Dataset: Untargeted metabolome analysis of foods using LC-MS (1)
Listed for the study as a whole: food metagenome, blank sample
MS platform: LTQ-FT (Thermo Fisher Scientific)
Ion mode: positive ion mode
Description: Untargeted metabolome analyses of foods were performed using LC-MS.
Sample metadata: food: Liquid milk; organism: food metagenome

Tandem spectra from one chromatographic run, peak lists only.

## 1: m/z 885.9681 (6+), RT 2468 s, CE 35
strong (>30%): 1003.4065
medium (5-30%): 983.6750 996.3838 999.7944 1974.6584 1986.7166 1997.9889
weak (<5%): 923.3428 1004.4082 1914.1749 1951.6713 1954.1510 1965.7987 1968.9103

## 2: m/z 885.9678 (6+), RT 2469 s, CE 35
strong (>30%): 1003.2636
medium (5-30%): 852.6391 866.4996 923.2554 996.3211 1854.2802 1956.0105 1981.8220
weak (<5%): 862.8138 870.0161 957.5782 1004.4417 1856.7921 1954.2343

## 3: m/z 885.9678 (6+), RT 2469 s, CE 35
strong (>30%): 1003.5016
medium (5-30%): 923.3206 999.9289
weak (<5%): 300.2043 836.5671 852.4705 871.4529 980.0754 983.5367 996.0980 996.7823 1004.6641 1052.2925 1973.6300

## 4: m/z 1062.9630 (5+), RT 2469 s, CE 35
strong (>30%): 1254.0100
medium (5-30%): 1045.4136 1052.2429 1153.8623 1229.5974 1249.5590
weak (<5%): 930.2334 957.7520 999.8599 1001.3560 1003.2953 1079.8080 1221.1630 1221.7681

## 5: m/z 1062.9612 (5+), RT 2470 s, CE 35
strong (>30%): 1254.1179
medium (5-30%): 1003.5131 1045.4995 1153.9266 1229.4232
weak (<5%): 996.4821 999.8967 1052.2344 1221.1624 1221.8705 1249.7643 1948.9470 1955.4303 1990.6954

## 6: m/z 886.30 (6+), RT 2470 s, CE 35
strong (>30%): 1003.2966
medium (5-30%): 983.3796 1949.5961 1953.4929 1957.6995 1962.9398
weak (<5%): 867.0685 871.3008 923.1435 996.2772 999.8672 1052.0640 1984.6534 1989.5909

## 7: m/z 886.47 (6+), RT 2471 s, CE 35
strong (>30%): 1003.3953
medium (5-30%): 983.5156
weak (<5%): 852.5972 980.1775 999.7064 1004.9297 1052.1321 1919.2618 1942.0701 1953.7296 1959.5398 1962.9851 1986.6586 1999.7164

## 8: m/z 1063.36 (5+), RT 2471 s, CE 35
strong (>30%): 1254.0518
medium (5-30%): 1003.4241 1052.1259 1153.9182 1229.3121
weak (<5%): 930.3392 957.8273 996.3656 1022.7245 1045.4164 1046.3550 1221.9446 1249.5823 1995.0414

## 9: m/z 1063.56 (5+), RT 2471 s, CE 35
strong (>30%): 1254.1653
medium (5-30%): 1003.5940 1045.5818 1052.2146 1153.8220 1229.4548
weak (<5%): 957.8351 996.3652 999.8752 1221.1202 1221.8745 1249.9330 1255.6042 1323.9484

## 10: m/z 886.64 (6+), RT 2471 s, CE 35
strong (>30%): 1003.4930
medium (5-30%): 923.4671 983.5945
weak (<5%): 836.5114 852.6650 871.4559 961.1080 996.1003 999.8270 1004.6878 1052.3333 1957.6292 1971.1490 1992.8170

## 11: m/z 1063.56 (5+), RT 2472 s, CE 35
strong (>30%): 1254.1332
medium (5-30%): 957.6973 1003.8378 1045.7294 1052.1353 1154.1494 1229.3386
weak (<5%): 999.9105 1003.1919 1022.6401 1079.9136 1221.5322 1249.4833 1866.1595

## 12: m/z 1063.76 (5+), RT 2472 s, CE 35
strong (>30%): 1254.3291
medium (5-30%): 1003.5879 1045.7385 1052.3345 1153.8447 1253.6572 1980.2029 1986.8635
weak (<5%): 930.2166 957.8009 996.4841 1221.2227 1229.4438 1994.9152

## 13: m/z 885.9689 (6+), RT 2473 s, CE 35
strong (>30%): 1003.2178
medium (5-30%): 857.5259 923.4077 983.4832 996.0747 1875.8763 1901.2799 1954.6625 1964.9188 1994.3391 1996.4109
weak (<5%): 999.5581 1938.5271 1971.4535

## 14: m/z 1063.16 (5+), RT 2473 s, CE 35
strong (>30%): 1253.9268 1982.2650
medium (5-30%): 996.0874 999.8293 1003.2971 1045.3641 1153.7327 1249.3801 1933.9138
weak (<5%): 930.3254 957.7006 1221.1564 1577.4843 1993.9753

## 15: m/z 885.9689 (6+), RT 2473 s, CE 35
strong (>30%): 1003.5649
medium (5-30%): 999.9857
weak (<5%): 300.1882 852.5930 871.5919 923.6450 983.6545 996.3484 1860.9871 1902.8732 1950.7491 1966.2037 1989.1002 1999.5809

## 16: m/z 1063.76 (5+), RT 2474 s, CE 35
strong (>30%): 1254.2863
medium (5-30%): 1003.5701 1045.7161 1052.2697 1154.0037 1221.5076 1229.4635 1249.6570 1253.6790 1998.2445
weak (<5%): 930.4281 957.6672 996.3320 999.8398

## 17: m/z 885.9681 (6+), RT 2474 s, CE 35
strong (>30%): 1943.7631
medium (5-30%): 852.2774 996.2544 1003.4885 1914.2472 1938.2371 1939.4825 1951.6818 1969.6827 1973.7239 1977.0475 1994.6760 1996.5203 1999.0751

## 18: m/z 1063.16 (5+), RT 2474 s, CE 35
strong (>30%): 1253.8954
medium (5-30%): 999.7213 1045.3398 1052.0858 1221.1703 1229.2126 1995.6024
weak (<5%): 957.8033 1153.6183 1249.3279 1287.2195 1926.0717 1926.7577 1949.1614

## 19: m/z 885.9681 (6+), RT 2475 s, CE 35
strong (>30%): 1003.5632
weak (<5%): 300.1393 852.6738 923.5290 940.7527 983.8340 996.4349 999.9424 1004.8809 1051.4843 1955.8401 1980.9220 1990.1193 1994.0082

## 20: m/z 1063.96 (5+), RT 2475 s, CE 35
strong (>30%): 1254.2849
medium (5-30%): 1003.8188 1045.5544 1154.2816
weak (<5%): 930.3638 996.4421 1052.3698 1221.4877 1229.4033 1249.5830 1969.5038 1975.3738 1993.0608 1995.9210

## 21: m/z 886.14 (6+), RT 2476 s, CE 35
strong (>30%): 1946.2574 1972.4796 1999.0525
medium (5-30%): 1003.3415 1861.7825 1918.4923 1919.9816 1936.0223 1954.9889 1958.1204 1965.0310 1977.1195 1983.4064 1996.0953

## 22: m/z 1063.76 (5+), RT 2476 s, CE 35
strong (>30%): 1254.2623
medium (5-30%): 999.8848 1003.5793
weak (<5%): 957.9004 996.2802 1045.9557 1052.2280 1153.7356 1221.1328 1229.3910 1253.5747 1287.5018 1929.5300 1965.9237

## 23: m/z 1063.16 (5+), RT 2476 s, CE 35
strong (>30%): 1253.8750
medium (5-30%): 1003.3240 1153.7367 1221.3215 1229.2035 1950.0037 1957.4626 1959.7595 1973.3134 1975.3287
weak (<5%): 999.8519 1045.5483 1333.8955 1998.3132

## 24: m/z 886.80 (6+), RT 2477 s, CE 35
strong (>30%): 1003.5762
weak (<5%): 300.2630 852.7424 871.6199 923.4478 980.1968 983.6772 996.2321 1000.0165 1005.0661 1052.3431 1975.2723 1981.1038 1987.6713

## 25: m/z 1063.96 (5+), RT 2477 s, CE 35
strong (>30%): 1254.3137
medium (5-30%): 1003.6851 1045.6813 1153.7838 1249.8296 1253.6643
weak (<5%): 930.3882 999.9431 1040.4343 1052.3401 1221.0780 1222.0059 1229.5398 1255.3881

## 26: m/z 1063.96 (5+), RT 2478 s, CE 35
strong (>30%): 1254.3450
medium (5-30%): 1003.6299 1045.5051 1046.3127 1052.6882 1221.2959 1253.6753 1945.5687
weak (<5%): 930.2374 1000.0066 1023.2314 1154.6204 1229.4039 1938.1552

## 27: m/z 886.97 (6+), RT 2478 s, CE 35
strong (>30%): 1003.5685
medium (5-30%): 983.8149 1985.5719
weak (<5%): 871.5393 923.5339 996.4933 999.9479 1004.6509 1923.1932 1989.2709 1991.5706 1992.6643 1994.0089 1997.1656

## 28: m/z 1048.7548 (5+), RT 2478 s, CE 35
strong (>30%): 1254.1648
medium (5-30%): 930.0416 930.8655 996.2692 999.9684 1003.5500 1229.2172 1971.5865
weak (<5%): 957.8561 977.0098 1023.0142 1153.8781 1323.4957 1992.8372

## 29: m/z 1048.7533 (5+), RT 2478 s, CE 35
strong (>30%): 1254.1060
medium (5-30%): 930.1610 996.1349 999.8440 1003.4761 1153.9335 1185.6781 1229.3147 1885.3571 1917.6692
weak (<5%): 957.6279 1051.6042 1906.9451 1951.5509

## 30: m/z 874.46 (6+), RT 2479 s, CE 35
strong (>30%): 1003.2888
medium (5-30%): 860.1514 983.6102 996.3375 1004.0415 1908.6750 1934.6932 1956.4319 1966.3611 1971.0441 1974.9392 1976.5096 1985.3077 1992.0699

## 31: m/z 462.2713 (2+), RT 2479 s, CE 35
strong (>30%): 405.9471
medium (5-30%): 357.4115 550.4401 713.4719 714.4494 810.5329 811.6517
weak (<5%): 211.0290 374.2057 396.7838 407.0115 407.8865 451.4385

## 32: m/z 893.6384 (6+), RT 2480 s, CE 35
strong (>30%): 877.8304
medium (5-30%): 751.4869 833.3314 869.3368 874.9168 903.1202 922.5410 1002.8969 1003.5320 1005.9549 1086.8008 1110.3004
weak (<5%): 1015.6287 1994.5875

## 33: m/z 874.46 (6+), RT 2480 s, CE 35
strong (>30%): 1003.4846 1943.8112 1968.1964 1977.3417
medium (5-30%): 781.5798 855.0399 897.0151 897.7057 996.4546 1922.3943 1938.7786 1951.4200 1973.2443 1993.2107

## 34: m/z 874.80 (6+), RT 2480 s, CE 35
strong (>30%): 1003.4291
medium (5-30%): 1896.1659 1958.5890 1991.6052
weak (<5%): 836.4714 923.2955 983.6179 999.9169 1004.4105 1912.2430 1962.2463 1978.7996 1996.4539 1999.6730

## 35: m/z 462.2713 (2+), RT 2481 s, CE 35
strong (>30%): 405.9664 713.4937
medium (5-30%): 357.2675 406.9114 550.4125 714.4818 810.5906 811.6289
weak (<5%): 183.1324 211.0315 357.9785 396.8847 451.3957 715.5329

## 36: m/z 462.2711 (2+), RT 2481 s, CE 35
strong (>30%): 405.9655 713.4999
medium (5-30%): 357.5006 550.5048 714.6047 810.5853 811.5105
weak (<5%): 183.0699 210.9706 374.2343 396.8132 407.1554 451.3764 551.4914

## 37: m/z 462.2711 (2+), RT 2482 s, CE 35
strong (>30%): 405.9587
medium (5-30%): 357.3821 406.9154 550.4296 713.5250 714.5184 810.5270 811.5096
weak (<5%): 183.0555 211.0925 396.8954 451.3556 551.5209 715.5836

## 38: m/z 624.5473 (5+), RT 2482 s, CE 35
strong (>30%): 568.4178 588.7642 757.4078 758.1055 790.6423
medium (5-30%): 592.8968 697.5255 713.9770 735.5112 746.4554 751.6221 828.8814 980.9632 1974.2443

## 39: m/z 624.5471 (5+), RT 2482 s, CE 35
strong (>30%): 757.5162
medium (5-30%): 426.0660 568.5824 588.7675 697.5692 714.1878 751.4255 758.3422 790.4785 828.9849 980.9409 1926.6825 1971.9691 1981.3104

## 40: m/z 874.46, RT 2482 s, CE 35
strong (>30%): 802.5004 824.6428 830.5405 834.3350 840.6442 849.5568 850.3469 862.1441
medium (5-30%): 807.7099 811.0185 813.0991 826.2932 854.6276 855.8187

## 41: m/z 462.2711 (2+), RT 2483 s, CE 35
strong (>30%): 405.9568
medium (5-30%): 357.4583 550.3961 713.5298 714.5875 810.5341 811.5969
weak (<5%): 183.0945 211.0866 396.8993 407.1642 451.4193 453.3814 551.5352

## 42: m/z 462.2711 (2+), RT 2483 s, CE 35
strong (>30%): 405.9979
medium (5-30%): 357.4921 406.9194 550.5229 713.5018 714.5891 810.5654 811.5342
weak (<5%): 211.0072 396.9384 451.3561 551.4810 715.6293 812.6060

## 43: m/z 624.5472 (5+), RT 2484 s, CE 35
strong (>30%): 588.7801 757.6273
medium (5-30%): 376.3843 411.9604 568.3533 585.1169 592.5141 697.0651 714.0157 746.6413 751.5822 790.5226 850.5126 981.0187

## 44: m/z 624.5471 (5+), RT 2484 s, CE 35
strong (>30%): 757.6386
medium (5-30%): 411.7499 426.0118 568.4882 588.7445 696.9528 713.9960 735.7404 751.5578 790.6229 980.9081 1976.9354 1982.3929 1995.9574

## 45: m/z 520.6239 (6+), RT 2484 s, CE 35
strong (>30%): 551.9861 596.1601 597.1783 606.3845
medium (5-30%): 391.8610 435.5909 531.6507 568.3165 586.9541 644.0234 652.7349 687.0552 827.2158 908.8011

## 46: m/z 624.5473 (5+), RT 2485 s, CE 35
strong (>30%): 588.6808 757.6310
medium (5-30%): 412.0035 425.9067 568.4700 697.0643 751.3209 752.4750 790.5123 828.9112 872.1296 980.8246 981.5630 1939.9579

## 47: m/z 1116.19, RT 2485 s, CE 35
strong (>30%): 1061.3735 1079.1514 1096.7416 1099.7941
medium (5-30%): 904.3861 953.1521 1000.8333 1033.1726 1036.7291 1054.6882 1059.0627 1068.3899 1083.4857 1094.0602

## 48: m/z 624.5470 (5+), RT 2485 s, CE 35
strong (>30%): 568.3782 588.6877 757.2221 757.8344 790.6138
medium (5-30%): 376.4441 425.7625 697.2319 714.2847 751.5244 829.0444 981.3242 1943.7225 1970.0507

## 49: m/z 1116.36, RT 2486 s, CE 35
strong (>30%): 1033.1562 1061.5879 1079.1450 1083.5327 1099.8198
medium (5-30%): 904.1809 1000.9301 1025.6503 1028.8389 1034.6196 1077.5945 1080.8123 1094.3030 1096.7601

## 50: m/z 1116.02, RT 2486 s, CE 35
strong (>30%): 1033.1794 1096.7461 1099.6995
medium (5-30%): 904.2400 1000.7418 1034.6074 1036.8564 1059.1841 1061.3419 1068.3440 1079.1472 1083.3241 1092.0120 1093.8473

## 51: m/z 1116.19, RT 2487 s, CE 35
strong (>30%): 1033.1218 1061.4326 1079.0809 1099.7932
medium (5-30%): 1000.9287 1008.5793 1034.2874 1054.4104 1068.3860 1079.9165 1080.8027 1083.3628 1093.8632 1096.8485

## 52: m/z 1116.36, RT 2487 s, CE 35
strong (>30%): 1099.7737
medium (5-30%): 1000.8997 1008.6624 1032.9836 1034.6030 1054.7916 1059.2888 1060.1599 1061.4056 1079.4692 1080.5519 1083.8507 1094.4763 1096.9609

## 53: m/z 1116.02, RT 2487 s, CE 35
strong (>30%): 1079.1079 1099.6029
medium (5-30%): 940.3215 1000.8817 1032.9675 1034.5905 1056.9487 1059.3345 1061.4099 1074.7385 1080.3179 1083.3922 1095.3969 1096.7566

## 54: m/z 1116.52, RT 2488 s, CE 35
strong (>30%): 1099.8580
medium (5-30%): 940.3356 952.7970 1001.3828 1032.9229 1033.6333 1034.9348 1061.8669 1068.5802 1078.9924 1079.6906 1083.6890 1094.3021 1097.0270

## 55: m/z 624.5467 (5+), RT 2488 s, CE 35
strong (>30%): 588.7639 757.4670 758.1528
medium (5-30%): 376.4033 425.9194 568.4666 697.1456 713.9382 746.5139 751.5278 790.4940 828.8795 981.3143 1987.4825

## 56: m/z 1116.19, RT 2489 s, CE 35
strong (>30%): 1099.7899
medium (5-30%): 1029.0874 1032.9817 1054.9883 1061.4373 1063.8210 1068.1902 1074.8132 1077.8179 1079.2471 1080.4707 1083.4456 1094.1765 1096.8752

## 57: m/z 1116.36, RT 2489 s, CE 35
strong (>30%): 1061.5137 1079.0415 1097.0078 1099.8148
medium (5-30%): 953.1405 1001.2009 1028.7893 1032.9678 1033.5864 1059.2209 1080.3810 1083.6162 1094.2039 1099.1052

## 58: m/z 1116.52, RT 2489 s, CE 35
strong (>30%): 1079.3899 1096.8761 1099.8578
medium (5-30%): 921.5776 953.2732 1000.8179 1033.2209 1054.4912 1057.4636 1059.8406 1068.6206 1081.5430 1083.2914 1094.4100

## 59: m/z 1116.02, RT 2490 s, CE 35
strong (>30%): 1096.6951 1099.6638
medium (5-30%): 1000.8301 1008.4777 1033.0316 1041.2800 1054.6641 1061.3140 1068.4692 1078.8264 1079.5464 1083.3594 1091.7595 1094.2148

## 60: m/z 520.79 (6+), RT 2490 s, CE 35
strong (>30%): 551.8808 596.2874 597.2326 606.4169 1951.8263
medium (5-30%): 435.6589 467.5903 531.5578 568.5092 587.2443 592.5618 644.0541 827.1204 1928.8083

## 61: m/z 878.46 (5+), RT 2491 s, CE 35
strong (>30%): 1022.7121 1899.9309 1970.5128 1972.2946
medium (5-30%): 998.1509 1068.7375 1916.2299 1929.1691 1941.0461 1941.9799 1953.2213 1966.3073 1982.8558 1987.7205

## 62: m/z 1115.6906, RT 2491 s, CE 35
strong (>30%): 1079.4026 1099.9014
medium (5-30%): 940.5095 1028.8484 1033.2405 1037.1262 1059.3250 1061.4259 1064.0562 1068.5415 1080.8563 1083.6664 1091.2063 1096.9275

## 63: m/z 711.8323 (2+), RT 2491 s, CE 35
strong (>30%): 1008.4577
medium (5-30%): 415.3308 600.9714 609.8831 990.5278 1009.5693 1218.4785
weak (<5%): 211.2642 546.2542 693.8441 784.7507 876.5002 877.5110 1219.6849

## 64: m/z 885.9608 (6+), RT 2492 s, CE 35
strong (>30%): 1003.3855 1954.1082 1997.0665
medium (5-30%): 840.7829 852.5396 862.8414 996.2034 1939.0017 1949.8513 1967.9916 1980.4225 1991.2596 1994.5450
weak (<5%): 1176.9290

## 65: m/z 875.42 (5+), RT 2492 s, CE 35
strong (>30%): 1003.9293
medium (5-30%): 1042.3140 1046.7035 1060.9646 1882.9635 1899.7191 1923.6892 1934.3419 1937.3019 1972.5211 1973.1731 1982.9119 1988.9706 1991.9581

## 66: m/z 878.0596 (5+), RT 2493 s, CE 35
strong (>30%): 1022.7045
medium (5-30%): 855.0568 860.3968 864.0852 922.7278 1018.3122 1068.8547 1882.1732 1950.5927 1956.3859 1993.2892 1993.9396 1995.3127
weak (<5%): 1850.3649

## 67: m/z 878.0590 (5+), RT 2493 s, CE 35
strong (>30%): 1022.6744 1953.5507 1997.9983
medium (5-30%): 864.2674 939.3942 1068.7197 1859.2992 1887.6820 1913.8483 1939.1951 1961.3191 1969.7560 1977.6239 1991.1497

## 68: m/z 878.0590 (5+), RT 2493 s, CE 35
strong (>30%): 1022.8391
medium (5-30%): 855.3548 922.8296 998.1667 1068.9270 1926.7084 1941.3431 1963.3363 1967.2825 1968.7687 1989.1458 1997.0270
weak (<5%): 1885.1184 1913.9501

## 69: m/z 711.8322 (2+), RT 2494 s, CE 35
strong (>30%): 415.3129 1008.4462
medium (5-30%): 600.8193 609.9205 678.4347 990.5538 1009.5144 1218.7579
weak (<5%): 546.4398 595.9559 601.6379 693.6890 876.6445 877.4665

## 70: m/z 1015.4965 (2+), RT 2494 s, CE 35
strong (>30%): 959.1884 983.5619 984.1780 1615.7889 1951.2712 1994.3528 1999.1971
medium (5-30%): 913.4673 974.8230 1616.8193 1908.3453 1959.0627 1982.7242 1989.0370

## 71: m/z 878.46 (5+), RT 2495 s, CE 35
strong (>30%): 1022.7739 1887.4884 1939.7887 1965.2257 1992.3204 1998.5857
medium (5-30%): 855.2467 1068.8286 1840.7797 1919.7672 1922.7156 1923.7294 1958.8020 1990.0509

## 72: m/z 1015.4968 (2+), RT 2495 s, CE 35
strong (>30%): 983.7808 1975.4271
medium (5-30%): 415.1639 853.7086 904.8029 910.8385 913.7438 959.1525 1615.8153 1616.7622 1937.1974 1979.7389 1990.6420 1995.3372

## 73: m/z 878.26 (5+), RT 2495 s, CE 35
strong (>30%): 1022.6973 1068.7791
medium (5-30%): 855.2444 864.0753 864.8061 1018.2788 1796.4293 1913.5072 1968.1683 1969.7006 1971.3424 1981.0631 1988.4410 1989.5964

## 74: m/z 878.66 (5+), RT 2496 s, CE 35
strong (>30%): 1022.8997 1068.8716
medium (5-30%): 855.2314 997.6534 1044.0940 1786.0686 1930.6412 1949.7841 1984.7399 1986.3756 1991.8445 1995.2517 1995.8771 1997.5511

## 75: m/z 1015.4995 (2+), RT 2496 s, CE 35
strong (>30%): 983.5981 1615.7649 1942.0428 1981.0975
medium (5-30%): 415.2994 853.6400 881.6178 904.6473 913.5784 974.7428 1903.7717 1976.5735 1979.6530 1983.4095

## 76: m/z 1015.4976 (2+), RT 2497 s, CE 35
strong (>30%): 983.8043 1615.8099
medium (5-30%): 415.2839 853.7188 904.7954 914.0466 959.2007 974.9796 1616.7290 1931.2943 1952.8539 1990.9259 1994.3766 1995.3171

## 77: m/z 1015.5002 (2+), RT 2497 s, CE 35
strong (>30%): 983.6183 1615.7657 1960.6013
medium (5-30%): 853.5437 905.0223 913.4700 959.0525 997.8615 1495.7621 1705.8617 1918.7704 1942.9364 1976.7675 1994.6833

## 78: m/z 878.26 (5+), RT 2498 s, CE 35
strong (>30%): 1950.4164 1975.3524
medium (5-30%): 855.2036 944.3017 1022.7087 1068.6250 1869.0402 1916.2003 1924.9784 1945.7638 1952.2584 1966.3026 1973.5890 1990.7611

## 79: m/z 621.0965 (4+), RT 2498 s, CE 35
strong (>30%): 571.8735 762.1495
medium (5-30%): 1783.0040 1896.1809 1921.4724 1967.8383 1979.9006 1982.6091 1984.9919 1989.9470 1991.9191 1998.8313
weak (<5%): 573.1732 1973.9225

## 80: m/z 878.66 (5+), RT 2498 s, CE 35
strong (>30%): 855.2905 1022.8074 1068.7810 1987.2986 1994.9128 1999.3458
medium (5-30%): 998.1490 1882.7858 1928.0929 1943.1981 1958.4846 1965.7048 1966.5123 1978.6858

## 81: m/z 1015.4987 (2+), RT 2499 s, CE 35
strong (>30%): 983.6566 1615.7792 1972.8344 1992.2057
medium (5-30%): 415.3646 904.5610 913.5039 959.1038 997.4382 1495.7211 1927.1526 1935.5452 1983.4886 1987.4480

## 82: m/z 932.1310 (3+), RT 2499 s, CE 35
strong (>30%): 893.8983 899.9235 983.6171
medium (5-30%): 854.4896 855.6059 884.4380 887.7855 889.7048 906.3911 984.6653 1266.7285 1325.0436 1975.4293 1981.2340

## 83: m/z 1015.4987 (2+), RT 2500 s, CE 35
strong (>30%): 983.9360 984.5588 1616.9065 1994.5299
medium (5-30%): 904.7123 914.0063 959.3533 1615.8445 1617.9166 1879.0687 1938.2555 1949.8263 1986.7117 1999.4993

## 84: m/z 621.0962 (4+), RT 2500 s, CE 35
strong (>30%): 571.8920 762.0662
medium (5-30%): 1946.5983 1957.2784 1974.3593 1987.3854 1997.9143
weak (<5%): 1924.4110 1940.1307 1952.6183 1954.6707 1983.1462 1985.0094 1994.9264

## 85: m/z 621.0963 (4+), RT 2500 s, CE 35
strong (>30%): 571.9300 762.1064
medium (5-30%): 762.8190 1952.5099 1957.5790 1978.9823 1991.0188 1991.7076 1998.1693 1999.5319
weak (<5%): 1877.6866 1886.7941 1973.4265 1997.0433

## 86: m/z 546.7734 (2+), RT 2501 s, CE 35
strong (>30%): 415.3114 678.3466 888.4886
medium (5-30%): 188.1146 205.0787 529.0627 660.4162 679.3519 876.5154
weak (<5%): 210.9728 342.3804 444.7520 748.1728 889.4864

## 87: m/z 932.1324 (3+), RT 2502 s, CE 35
strong (>30%): 893.8681 899.8962 983.6058 1990.6742
medium (5-30%): 854.4363 888.1030 889.4878 895.2327 984.6796 1266.9246 1325.8302 1963.2257 1966.6428 1997.6095

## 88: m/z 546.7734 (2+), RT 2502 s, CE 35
strong (>30%): 415.3068 678.3815 888.4434
medium (5-30%): 188.1194 205.0833 416.3021 529.1503 537.9058 679.4069 876.4587 889.5150
weak (<5%): 211.1790 660.3018 877.5911

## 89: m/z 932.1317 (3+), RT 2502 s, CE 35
strong (>30%): 893.9943 899.8014 1955.7830
medium (5-30%): 900.5204 983.6272 984.5926 1870.2167 1880.1449 1982.4401 1984.3805 1985.1293 1989.4489 1994.8673 1998.8226

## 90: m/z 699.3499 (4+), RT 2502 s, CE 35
strong (>30%): 906.6877 1975.9977
medium (5-30%): 492.3638 604.8773 657.5009 884.4442 956.2592 1013.1539 1956.7115 1968.7748 1988.1591
weak (<5%): 983.5984 1895.3221 1903.0853

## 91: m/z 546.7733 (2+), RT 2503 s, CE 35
strong (>30%): 415.2697 678.3444 888.4633
medium (5-30%): 205.0279 528.7636 679.5182 876.4637
weak (<5%): 188.0082 342.2878 444.6742 537.9064 660.3423 748.3369 889.5173
